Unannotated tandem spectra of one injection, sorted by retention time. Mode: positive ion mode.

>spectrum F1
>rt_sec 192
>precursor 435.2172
mz           Abund
435.219      100
70.063       11
122.059      8
433.248      7
84.079       7
264.111      6
285.091      6
134.096      6
116.068      5
120.079      5
86.093       5
172.074      5
295.079      5
336.136      5

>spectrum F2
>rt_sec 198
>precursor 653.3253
mz           Abund
653.323      100
239.139      14
525.264      13
251.147      9
110.070      9
333.196      8
490.211      7
362.168      7
526.278      7
129.098      6
84.045       6
418.237      6
159.090      6
334.171      6
479.272      6
378.210      6
116.070      6
650.335      6

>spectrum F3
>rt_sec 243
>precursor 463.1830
mz           Abund
463.184      100
461.246      12
110.068      12
84.081       7
225.132      5
143.085      5
232.927      5

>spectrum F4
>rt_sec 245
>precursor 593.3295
mz           Abund
343.164      100
468.249      65
593.335      52
345.179      47
344.171      47
591.318      33
470.265      24
469.250      21
467.240      15
346.183      14
466.236      6
471.266      6
301.151      6
166.084      4

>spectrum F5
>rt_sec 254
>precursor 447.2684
mz           Abund
447.271      100
445.254      12
110.069      11
404.289      8
389.096      4

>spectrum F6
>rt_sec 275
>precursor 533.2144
mz           Abund
142.937      100
533.214      26
417.239      15
413.266      14
435.246      9
160.947      6
418.241      5
447.238      5
397.312      5
414.267      4
144.933      4

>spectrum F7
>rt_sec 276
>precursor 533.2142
mz           Abund
142.937      100
533.216      16
417.238      14
435.246      11
413.265      10
144.935      8
465.251      5
447.243      4

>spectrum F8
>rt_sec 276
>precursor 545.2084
mz           Abund
543.331      100
527.199      14
393.209      8
429.231      6
429.298      5
430.240      5
525.334      4
184.078      4
447.237      4

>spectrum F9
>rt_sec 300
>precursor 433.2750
mz           Abund
433.277      100
431.278      20
354.837      3
84.958       2

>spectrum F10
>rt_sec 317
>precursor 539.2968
mz           Abund
539.298      100
497.313      10
496.316      5
495.331      5

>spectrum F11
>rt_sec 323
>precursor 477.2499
mz           Abund
449.258      100
431.247      100
450.263      37
413.236      19
432.249      18
395.222      15
475.351      8
187.146      7
414.236      6
396.226      6
451.266      5
130.999      5
173.135      4

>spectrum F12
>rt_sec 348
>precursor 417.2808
mz           Abund
417.281      100
119.083      11
135.081      2
107.084      2
120.087      1
91.052       1
136.919      1

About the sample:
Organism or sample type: Mus musculus
Mass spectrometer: maXis
Preparation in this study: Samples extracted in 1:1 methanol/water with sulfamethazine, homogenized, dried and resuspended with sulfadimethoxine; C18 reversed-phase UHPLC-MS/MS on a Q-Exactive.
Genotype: TH-Cre
Material: feces
Time: day 5 of C21
Treatment: activating DREADD virus with C21
Keywords: mouse, enteric nervous system
